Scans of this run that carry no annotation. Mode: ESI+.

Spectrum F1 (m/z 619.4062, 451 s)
619.4064 Th / 100
245.1183 Th / 88
540.0143 Th / 40
397.2777 Th / 23
477.9956 Th / 16
246.1219 Th / 16
558.0267 Th / 14
393.9763 Th / 11
455.9956 Th / 11
475.9990 Th / 7
331.9617 Th / 6
413.9851 Th / 6
415.9810 Th / 5
398.2818 Th / 4
541.0200 Th / 4
351.9676 Th / 4
457.9918 Th / 3
289.9479 Th / 3
329.9634 Th / 2
269.9412 Th / 2
478.9901 Th / 2

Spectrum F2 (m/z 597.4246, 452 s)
357.2840 Th / 100
358.2870 Th / 34
339.2741 Th / 14
247.1719 Th / 7
215.1813 Th / 6
221.1574 Th / 6
275.2067 Th / 6
321.2674 Th / 6
177.1287 Th / 5
195.1415 Th / 5
201.1664 Th / 5
355.2681 Th / 5
121.1011 Th / 4
109.1035 Th / 4
175.1544 Th / 4
135.1204 Th / 4
145.1036 Th / 4
229.1935 Th / 4
163.0795 Th / 4
159.1193 Th / 3
189.1689 Th / 3
163.1496 Th / 3
249.1860 Th / 3
243.2109 Th / 3
235.1694 Th / 3
193.1245 Th / 3
205.1282 Th / 3
147.1161 Th / 3
340.2710 Th / 3
229.1661 Th / 3
301.2225 Th / 3
263.2075 Th / 3
230.2010 Th / 3
222.1586 Th / 3
149.1338 Th / 3
311.2723 Th / 3

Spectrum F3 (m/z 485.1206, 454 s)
485.1206 Th / 100
375.1774 Th / 81
263.0520 Th / 37
319.1134 Th / 32
376.1856 Th / 15
244.8985 Th / 9
482.3971 Th / 8
128.9556 Th / 7
431.2361 Th / 6
281.0562 Th / 6

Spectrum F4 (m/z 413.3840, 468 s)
149.0977 Th / 100
189.1297 Th / 57
174.1061 Th / 10
175.1146 Th / 9
150.1024 Th / 9
190.1330 Th / 8
203.1434 Th / 7
121.1030 Th / 3
413.3864 Th / 3

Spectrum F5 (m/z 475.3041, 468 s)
251.0508 Th / 100
307.1148 Th / 94
363.1782 Th / 87
308.1181 Th / 22
364.1809 Th / 18
472.3945 Th / 13
252.0565 Th / 11
419.2372 Th / 6
420.2450 Th / 6
473.4091 Th / 5
231.0816 Th / 3

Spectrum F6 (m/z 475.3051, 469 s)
251.0499 Th / 100
307.1138 Th / 86
363.1776 Th / 80
308.1190 Th / 16
252.0556 Th / 14
364.1804 Th / 14
419.2389 Th / 7
175.0170 Th / 4
472.3945 Th / 3
179.0730 Th / 3
309.1209 Th / 3
269.0610 Th / 3

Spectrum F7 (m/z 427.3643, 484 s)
165.0928 Th / 100
177.0923 Th / 14
205.1256 Th / 13
149.0983 Th / 11
191.1082 Th / 11
163.1141 Th / 8
203.1095 Th / 8
219.1402 Th / 7
427.3644 Th / 6
137.0970 Th / 5
189.0934 Th / 5
166.0959 Th / 5
231.1414 Th / 4
175.1111 Th / 3
69.0701 Th / 3
233.1571 Th / 3
189.1302 Th / 3
81.0702 Th / 3
121.1041 Th / 3
206.1305 Th / 2
107.0857 Th / 2
190.1006 Th / 2
179.1073 Th / 2
150.1037 Th / 2

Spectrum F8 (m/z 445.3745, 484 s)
165.0927 Th / 100
149.0975 Th / 26
205.1250 Th / 21
177.0929 Th / 17
203.1094 Th / 15
163.1125 Th / 10
166.0953 Th / 10
427.3566 Th / 9
177.1274 Th / 7
231.1390 Th / 6
191.1126 Th / 6
175.1132 Th / 6
189.0939 Th / 6
135.1182 Th / 5
173.1345 Th / 5
151.0765 Th / 5
83.0864 Th / 5
399.3326 Th / 5
189.1276 Th / 4
217.1254 Th / 4
219.1404 Th / 4
203.1480 Th / 4
123.1177 Th / 4
428.3659 Th / 4
429.3432 Th / 4
135.0837 Th / 4
216.1175 Th / 4
105.0689 Th / 3
81.0700 Th / 3

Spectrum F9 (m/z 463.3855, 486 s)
165.0934 Th / 100
205.1264 Th / 13
427.3618 Th / 12
177.0940 Th / 12
149.0975 Th / 11
166.0955 Th / 11
203.1093 Th / 11
163.1149 Th / 10
175.1125 Th / 9
217.1262 Th / 8
203.1440 Th / 6
97.1025 Th / 4
219.1402 Th / 4
233.1516 Th / 4
139.0774 Th / 4
231.1366 Th / 4
137.0976 Th / 4
187.1144 Th / 3
191.1115 Th / 3
359.3006 Th / 3
275.2022 Th / 3
165.0699 Th / 3
192.1097 Th / 3
71.0844 Th / 3
177.1255 Th / 3

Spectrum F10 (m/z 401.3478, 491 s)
137.0615 Th / 100
177.0928 Th / 46
163.0783 Th / 12
191.1078 Th / 11
138.0648 Th / 7
149.0970 Th / 5
151.0773 Th / 4
192.1122 Th / 3
178.0924 Th / 3
109.0636 Th / 3
80.9464 Th / 3

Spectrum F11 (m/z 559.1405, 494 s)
559.1393 Th / 100
357.0691 Th / 5
225.0566 Th / 4
286.0131 Th / 3
223.0658 Th / 3
301.0643 Th / 2
556.6855 Th / 2
355.0705 Th / 2
557.0185 Th / 2
227.0467 Th / 2
269.0037 Th / 2
208.0365 Th / 2
287.0231 Th / 1
283.0525 Th / 1
358.0778 Th / 1

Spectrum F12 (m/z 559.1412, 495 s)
559.1400 Th / 100
357.0746 Th / 8
225.0645 Th / 6
266.9918 Th / 5
227.0441 Th / 5
128.9552 Th / 4
285.0206 Th / 4
223.0635 Th / 4

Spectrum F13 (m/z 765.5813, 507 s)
357.2840 Th / 100
355.2676 Th / 62
358.2876 Th / 28
309.2628 Th / 16
373.2789 Th / 16
729.5579 Th / 15
356.2709 Th / 11
730.5637 Th / 10
310.2640 Th / 10
337.2565 Th / 7
374.2823 Th / 5
275.2065 Th / 4
243.2182 Th / 4
261.1829 Th / 4
215.1803 Th / 4
713.5600 Th / 3
245.1526 Th / 3
128.9564 Th / 3

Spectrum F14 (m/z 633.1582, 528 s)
633.1574 Th / 100
357.0732 Th / 8
223.0643 Th / 3
225.0625 Th / 3
355.0739 Th / 3
356.0757 Th / 3
301.0657 Th / 3
358.0716 Th / 3
281.0531 Th / 2
224.0687 Th / 2
287.0135 Th / 2
266.9994 Th / 2
286.0178 Th / 2
300.0659 Th / 2
73.0478 Th / 2
329.2492 Th / 1
299.0718 Th / 1
359.0650 Th / 1
371.1111 Th / 1
302.0685 Th / 1
361.0383 Th / 1
373.1030 Th / 1
268.0045 Th / 1
344.0221 Th / 1
283.0508 Th / 1
268.9994 Th / 1
285.0185 Th / 1
207.0318 Th / 1
342.0273 Th / 1
343.0157 Th / 1
226.0678 Th / 1
333.1212 Th / 1

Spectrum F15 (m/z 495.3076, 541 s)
495.3045 Th / 100
184.8911 Th / 18
493.3199 Th / 9

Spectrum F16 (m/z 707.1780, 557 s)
707.1778 Th / 100
356.0725 Th / 4
184.8914 Th / 4
357.0708 Th / 3
284.8187 Th / 3
346.7986 Th / 3
704.7692 Th / 3
223.0678 Th / 3
355.0734 Th / 2
117.0933 Th / 2
242.8510 Th / 2
446.7209 Th / 2
225.0669 Th / 2

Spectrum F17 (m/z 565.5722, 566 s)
310.3143 Th / 100
282.2815 Th / 88
311.3190 Th / 30
327.3400 Th / 26
299.3085 Th / 21
283.2860 Th / 19
309.3296 Th / 17
281.2961 Th / 16
565.5674 Th / 10
184.8905 Th / 5
300.3095 Th / 4
328.3423 Th / 4
284.2871 Th / 3
346.7929 Th / 3
242.8494 Th / 2

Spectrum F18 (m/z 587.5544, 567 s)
587.5550 Th / 100
184.8904 Th / 3
558.0306 Th / 2
80.9486 Th / 2
299.1443 Th / 1
284.8139 Th / 1

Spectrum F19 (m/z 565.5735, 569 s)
282.2823 Th / 100
310.3147 Th / 97
283.2868 Th / 22
311.3172 Th / 21
299.3092 Th / 21
327.3399 Th / 18
281.2972 Th / 17
309.3305 Th / 15
565.5682 Th / 9
328.3460 Th / 6
300.3116 Th / 4
284.2887 Th / 3

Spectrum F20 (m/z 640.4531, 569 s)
640.4496 Th / 100
184.8947 Th / 11
284.8194 Th / 5
638.4128 Th / 5
285.8148 Th / 5
415.3228 Th / 4

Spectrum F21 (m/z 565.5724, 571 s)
282.2824 Th / 100
310.3140 Th / 94
283.2856 Th / 23
327.3415 Th / 22
299.3085 Th / 21
311.3173 Th / 20
281.2982 Th / 18
309.3295 Th / 14
565.5717 Th / 8
300.3130 Th / 6
328.3433 Th / 5
312.3245 Th / 3
284.2885 Th / 2

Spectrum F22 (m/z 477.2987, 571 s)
253.0456 Th / 100
309.1089 Th / 56
365.1713 Th / 33
184.8905 Th / 16
147.1175 Th / 16
254.0471 Th / 15
366.1706 Th / 11
310.1108 Th / 10
253.0123 Th / 4
415.3225 Th / 4
307.1081 Th / 4
80.9504 Th / 4
461.2601 Th / 4

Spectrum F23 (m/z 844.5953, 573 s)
844.5931 Th / 100
587.5508 Th / 6
352.8017 Th / 3
184.8877 Th / 3
446.7232 Th / 3

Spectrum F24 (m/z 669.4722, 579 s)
669.4741 Th / 100
667.9265 Th / 11
284.8170 Th / 10
184.8875 Th / 8
242.8520 Th / 5
649.1100 Th / 4
82.9477 Th / 4

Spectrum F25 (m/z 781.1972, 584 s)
781.1971 Th / 100
356.0738 Th / 7
357.0716 Th / 4
779.4940 Th / 3
359.0305 Th / 3
73.0471 Th / 3
281.0497 Th / 3
299.0623 Th / 3
342.7740 Th / 3
282.0495 Th / 3
360.0258 Th / 2
216.9261 Th / 2
301.0629 Th / 2
223.0627 Th / 2
283.0549 Th / 2
300.0732 Th / 2
430.0966 Th / 2
225.0519 Th / 2
556.3374 Th / 2
361.0313 Th / 2
374.1110 Th / 2
778.1769 Th / 2

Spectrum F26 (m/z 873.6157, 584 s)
873.6118 Th / 100
188.1044 Th / 3
429.3355 Th / 3
284.8169 Th / 3
186.1256 Th / 3
621.4229 Th / 2

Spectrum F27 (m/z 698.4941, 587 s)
698.4934 Th / 100
696.6957 Th / 5
342.7782 Th / 4
696.9598 Th / 4
344.7798 Th / 4
226.9543 Th / 3
190.8997 Th / 3
429.3311 Th / 3
184.8908 Th / 3
341.0282 Th / 3

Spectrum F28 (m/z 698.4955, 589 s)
698.4936 Th / 100
696.8087 Th / 5
696.4305 Th / 4
397.3869 Th / 4
196.8704 Th / 3
115.0774 Th / 3
696.6788 Th / 2
200.9613 Th / 2
696.9388 Th / 2

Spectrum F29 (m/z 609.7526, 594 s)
609.7537 Th / 100
184.8915 Th / 8
606.4819 Th / 4
80.9481 Th / 4
563.3825 Th / 3

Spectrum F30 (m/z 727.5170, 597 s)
727.5181 Th / 100
685.4429 Th / 6
216.9237 Th / 3
284.8178 Th / 3
80.9503 Th / 3
708.2158 Th / 3

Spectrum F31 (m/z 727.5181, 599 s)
727.5155 Th / 100
725.4696 Th / 3
685.4488 Th / 3
425.2820 Th / 3
208.8952 Th / 3
233.1781 Th / 3
342.7761 Th / 3
725.9812 Th / 2
682.6949 Th / 2

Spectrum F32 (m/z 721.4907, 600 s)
721.4941 Th / 100
216.9284 Th / 7
719.4792 Th / 7
719.9772 Th / 6
718.9648 Th / 6
226.9566 Th / 5
64.9791 Th / 5

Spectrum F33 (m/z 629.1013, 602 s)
629.0989 Th / 100
627.4077 Th / 4
626.8104 Th / 3

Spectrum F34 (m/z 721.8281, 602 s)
721.8268 Th / 100
719.4681 Th / 10
342.7754 Th / 6

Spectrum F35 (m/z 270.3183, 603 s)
270.3181 Th / 100
186.2231 Th / 38
102.1286 Th / 10
187.2248 Th / 9
186.1916 Th / 7
254.2533 Th / 5

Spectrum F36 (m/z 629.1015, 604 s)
629.0997 Th / 100
627.4136 Th / 4
626.4016 Th / 3
82.9455 Th / 2
184.8911 Th / 2
409.2727 Th / 2
226.9545 Th / 2
447.3023 Th / 2
215.1647 Th / 2
438.3020 Th / 2

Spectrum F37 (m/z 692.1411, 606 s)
692.1415 Th / 100
190.8992 Th / 10
200.9551 Th / 8
689.4501 Th / 8
242.8521 Th / 7
216.9234 Th / 7

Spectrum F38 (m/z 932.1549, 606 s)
932.1545 Th / 100
206.8987 Th / 5
256.8187 Th / 4
216.9263 Th / 4
447.2969 Th / 4

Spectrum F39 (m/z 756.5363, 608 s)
756.5344 Th / 100
256.8239 Th / 2
216.9294 Th / 2
80.9488 Th / 2
677.4577 Th / 2
166.1327 Th / 2
620.4045 Th / 2
722.7048 Th / 2

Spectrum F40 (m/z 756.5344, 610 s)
756.5332 Th / 100
711.9762 Th / 4
284.8139 Th / 3
216.9283 Th / 3
226.9506 Th / 2
352.1990 Th / 2
754.8609 Th / 2
722.7166 Th / 2
175.1353 Th / 2

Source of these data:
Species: Homo sapiens
Instrument: maXis
Preparation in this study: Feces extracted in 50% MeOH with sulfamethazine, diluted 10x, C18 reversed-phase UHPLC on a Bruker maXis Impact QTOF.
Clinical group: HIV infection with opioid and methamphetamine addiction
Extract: 50% methanol
Material: feces
Treatment: no buffer
Method: C18 RP-UHPLC, Bruker maXis Impact
Project: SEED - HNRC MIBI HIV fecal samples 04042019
